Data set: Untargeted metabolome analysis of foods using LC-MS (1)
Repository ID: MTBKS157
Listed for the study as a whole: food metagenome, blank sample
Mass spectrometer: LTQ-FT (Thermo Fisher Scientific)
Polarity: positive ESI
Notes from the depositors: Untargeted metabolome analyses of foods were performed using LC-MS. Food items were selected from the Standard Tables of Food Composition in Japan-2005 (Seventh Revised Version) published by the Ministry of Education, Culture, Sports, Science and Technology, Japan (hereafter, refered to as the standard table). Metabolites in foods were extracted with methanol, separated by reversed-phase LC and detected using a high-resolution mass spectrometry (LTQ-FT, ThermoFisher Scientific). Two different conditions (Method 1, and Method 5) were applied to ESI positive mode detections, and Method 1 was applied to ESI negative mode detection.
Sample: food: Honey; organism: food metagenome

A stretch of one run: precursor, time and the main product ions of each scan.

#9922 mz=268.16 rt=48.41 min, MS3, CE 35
183.066,12 212.071,999 252.140,40 253.313,22

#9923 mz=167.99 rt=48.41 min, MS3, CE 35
68.896,65 70.870,29 71.755,56 97.138,64 97.773,67 107.886,75 110.017,999 122.017,58 123.781,109 125.143,25 126.008,729 126.924,183 137.951,126 150.033,825

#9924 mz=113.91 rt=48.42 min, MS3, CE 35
95.846,999

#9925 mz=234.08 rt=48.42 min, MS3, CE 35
108.155,22 148.951,12 163.242,19 164.053,12 191.189,58 192.121,76 206.124,999

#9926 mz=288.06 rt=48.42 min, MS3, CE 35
171.658,225 214.113,999 232.252,66 246.329,623

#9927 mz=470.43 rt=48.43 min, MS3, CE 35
163.089,405 172.006,174 220.073,999 234.177,170 290.163,113 291.173,140 308.277,740 334.411,79 452.432,132 453.477,857

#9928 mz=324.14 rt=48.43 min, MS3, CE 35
211.965,47 260.057,38 262.124,15 278.121,550 280.201,488 288.438,15 296.246,999 306.059,710

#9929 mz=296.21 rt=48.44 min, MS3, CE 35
157.975,14 233.236,29 240.107,999 252.394,33 254.167,48 278.355,120

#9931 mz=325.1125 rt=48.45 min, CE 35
127.155,73 143.989,13 162.980,88 199.100,26 207.166,22 211.930,70 216.879,44 222.969,27 225.018,12 239.102,23 241.252,41 247.154,39 253.145,66 254.920,25 258.788,215 260.815,21 268.251,73 269.198,629 270.960,215 278.690,29 288.956,999 307.035,189

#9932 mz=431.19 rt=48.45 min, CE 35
134.863,38 144.080,71 162.036,70 162.961,31 171.913,67 190.011,198 190.999,59 214.085,55 257.069,35 271.099,72 278.217,123 280.238,38 281.269,102 282.171,77 296.342,98 297.778,136 299.322,54 309.217,32 326.222,835 327.277,999 340.389,111 348.213,33 354.336,42 384.091,38 385.285,107 395.280,96 412.082,31 413.301,110

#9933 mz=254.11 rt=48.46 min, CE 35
150.961,39 179.120,692 208.134,493 210.074,11 236.132,999

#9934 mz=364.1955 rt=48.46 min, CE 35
155.902,43 184.928,127 203.088,144 233.965,15 275.337,160 287.992,49 293.127,659 305.179,31 309.842,66 311.122,255 318.883,42 320.189,23 329.055,999 335.313,37 346.093,304 347.003,372

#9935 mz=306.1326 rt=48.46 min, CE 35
180.009,10 214.158,72 232.174,26 234.130,999 259.991,11 270.842,12 288.080,152 289.000,32

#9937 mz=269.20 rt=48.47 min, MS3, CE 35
110.457,36 119.894,34 121.108,25 185.122,34 212.114,334 213.121,999

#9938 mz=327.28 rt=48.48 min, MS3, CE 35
119.579,36 143.907,79 145.191,10 158.018,28 162.094,35 162.799,15 187.961,30 190.004,52 195.046,17 270.225,14 271.175,16 280.279,110 281.174,999 283.290,38 299.200,230 309.146,108

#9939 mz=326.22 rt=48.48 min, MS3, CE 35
144.954,68 161.342,13 162.149,31 190.304,18 280.134,999 281.306,280 297.927,95 308.305,61 311.455,34 321.385,37

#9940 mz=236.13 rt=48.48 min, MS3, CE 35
179.094,120 180.148,32 208.127,999

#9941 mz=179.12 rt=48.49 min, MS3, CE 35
95.247,36 106.960,20 107.938,11 109.255,11 122.993,102 124.006,71 134.034,92 136.343,11 150.997,999 151.618,18 160.973,12

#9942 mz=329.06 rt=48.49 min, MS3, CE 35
126.930,108 144.902,142 166.832,371 229.320,191 262.713,183 311.178,999

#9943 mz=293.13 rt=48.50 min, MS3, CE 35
139.245,382 167.250,720 274.873,999

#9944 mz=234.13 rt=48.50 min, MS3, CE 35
107.989,18 160.186,14 190.975,31 192.111,58 206.014,999

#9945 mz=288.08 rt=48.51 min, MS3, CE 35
112.003,52 186.149,33 214.111,999 234.050,293 241.993,60 246.061,379 263.567,91

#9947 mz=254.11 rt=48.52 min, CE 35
151.069,33 156.067,19 179.083,681 180.181,38 208.134,603 210.243,40 217.996,22 236.130,999

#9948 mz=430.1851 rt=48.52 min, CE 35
144.004,43 172.079,53 190.020,161 191.041,61 270.069,41 278.220,97 279.099,72 280.083,61 281.070,49 282.319,46 296.181,71 297.164,42 298.221,136 299.243,76 309.931,58 326.163,999 327.179,758 328.339,67 348.277,53 354.326,83 355.211,54 366.242,67 367.409,79 384.278,72 385.321,68 395.131,42 412.334,61 413.248,112

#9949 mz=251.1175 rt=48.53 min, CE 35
233.099,999

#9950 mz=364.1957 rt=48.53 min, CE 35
114.997,13 180.039,32 185.033,62 203.127,16 223.268,22 283.243,60 292.169,30 293.048,334 297.140,32 300.872,12 310.926,144 315.166,49 318.312,37 320.395,18 329.047,999 329.744,36 331.071,28 333.011,35 347.406,49 355.038,119

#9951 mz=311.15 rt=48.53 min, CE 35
127.000,34 131.028,12 136.881,21 149.156,23 149.975,29 166.965,84 183.113,29 185.177,174 222.934,11 253.303,23 257.016,44 264.818,12 268.862,31 274.249,42 275.265,140 275.964,11 279.037,22 283.140,69 284.180,10 293.049,999 294.129,71 301.737,18

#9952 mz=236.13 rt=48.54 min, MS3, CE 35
152.096,14 165.214,15 179.145,105 208.092,999

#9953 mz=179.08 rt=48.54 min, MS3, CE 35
82.046,22 105.959,48 106.963,14 108.044,28 123.068,94 124.167,38 133.895,49 151.054,999

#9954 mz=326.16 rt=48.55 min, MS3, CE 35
162.061,162 280.137,999 281.224,559 298.211,223 308.082,104

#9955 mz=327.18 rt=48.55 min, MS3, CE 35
145.282,31 162.740,111 171.757,30 191.038,65 242.328,18 262.947,17 281.155,999 282.379,54 309.454,11 322.383,39

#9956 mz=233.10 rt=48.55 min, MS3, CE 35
124.865,31 136.430,31 190.198,28 191.195,53 192.024,15 204.635,60 205.533,101 206.201,999 215.238,17 218.159,91 230.544,95 231.182,617

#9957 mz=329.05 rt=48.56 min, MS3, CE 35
99.008,75 126.764,315 167.134,999 262.611,320 292.451,89 311.139,282

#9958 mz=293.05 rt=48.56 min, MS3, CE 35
93.124,192 107.286,78 109.005,721 111.060,160 119.122,66 125.144,25 130.680,54 133.169,125 135.064,51 138.966,117 149.210,274 162.865,42 166.995,643 173.070,56 181.481,64 191.173,257 193.105,57 197.168,30 201.306,37 209.156,27 211.257,163 229.254,71 247.156,424 249.277,163 257.105,30 265.200,999 275.102,421

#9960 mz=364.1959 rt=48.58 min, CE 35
152.038,14 162.908,16 166.927,12 184.928,86 185.800,14 189.222,22 210.247,16 241.180,28 253.095,16 293.180,197 300.914,19 310.909,318 320.132,26 329.172,999 343.342,12 345.376,14 346.255,223 346.969,69 355.306,26

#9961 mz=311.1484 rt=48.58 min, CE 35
98.886,16 107.056,13 126.904,55 131.111,12 165.125,17 166.820,130 183.204,17 184.997,197 230.079,14 239.236,22 246.920,10 249.184,40 251.230,29 253.076,12 265.029,26 271.026,11 275.169,15 278.254,26 283.211,39 287.968,15 293.059,999 301.061,10

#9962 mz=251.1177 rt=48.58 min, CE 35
233.118,999

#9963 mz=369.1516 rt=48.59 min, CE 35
152.894,12 185.199,25 207.164,56 249.103,19 279.086,129 279.891,15 303.113,10 307.254,16 308.200,17 309.174,301 311.946,12 321.060,108 327.241,15 333.300,49 334.330,29 339.304,63 351.191,999 359.695,13

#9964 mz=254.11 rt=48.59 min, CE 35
151.009,74 179.005,862 180.181,24 197.108,25 208.050,702 211.240,13 218.165,22 236.135,999

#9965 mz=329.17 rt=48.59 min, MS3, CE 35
108.875,290 121.166,79 147.036,184 166.879,740 184.889,168 262.491,141 293.044,999 311.103,66

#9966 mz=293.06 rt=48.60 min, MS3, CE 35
107.092,282 109.063,999 110.937,38 126.898,63 139.204,212 149.324,192 165.001,319 167.017,433 175.085,443 187.057,222 199.052,158 205.125,53 247.217,316 249.390,170 251.163,65 257.190,515 265.075,633 275.135,155

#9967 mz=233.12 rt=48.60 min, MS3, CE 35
192.189,50 204.242,30 206.164,999 218.092,153 231.126,233

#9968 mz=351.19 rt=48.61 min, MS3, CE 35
207.172,65 221.051,19 237.048,46 271.394,52 305.129,25 307.280,21 321.199,999 333.075,46

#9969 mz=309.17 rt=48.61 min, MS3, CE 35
207.031,999 249.315,190 279.242,143

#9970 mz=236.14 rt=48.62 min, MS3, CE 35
151.848,19 179.060,247 190.084,10 200.129,14 208.121,999

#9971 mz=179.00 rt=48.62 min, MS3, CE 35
96.184,15 106.011,35 107.907,12 122.082,93 123.062,161 123.901,50 133.071,17 134.000,19 151.128,999

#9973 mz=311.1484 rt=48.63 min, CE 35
121.064,18 126.886,34 138.995,29 166.896,94 184.879,88 265.234,10 275.063,23 293.106,999

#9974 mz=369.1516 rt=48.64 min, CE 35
181.189,11 207.086,31 209.221,10 279.216,147 309.265,247 321.251,179 327.114,11 333.188,29 339.228,85 351.237,999 352.180,17 360.074,13

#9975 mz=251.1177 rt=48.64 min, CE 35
233.131,999

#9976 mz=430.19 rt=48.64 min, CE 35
190.012,98 190.928,15 226.150,25 228.099,16 242.213,52 252.253,20 270.182,28 278.170,32 280.079,67 284.816,20 297.238,52 298.322,77 308.038,39 319.004,16 325.046,24 326.231,999 327.393,33 328.684,18 348.263,42 354.264,27 359.401,30 376.669,41 377.307,16 394.193,32 394.897,44 410.238,55 412.485,32 413.132,16

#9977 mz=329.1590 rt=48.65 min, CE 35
98.951,40 106.985,27 110.948,46 126.987,145 144.932,29 161.088,23 165.182,37 166.943,433 181.165,44 183.113,171 184.984,136 201.101,28 204.130,23 207.248,13 218.811,15 230.078,38 231.286,21 233.141,34 239.270,13 250.172,40 250.899,56 252.927,73 275.116,130 283.104,108 285.212,26 293.183,130 311.115,999 312.293,48
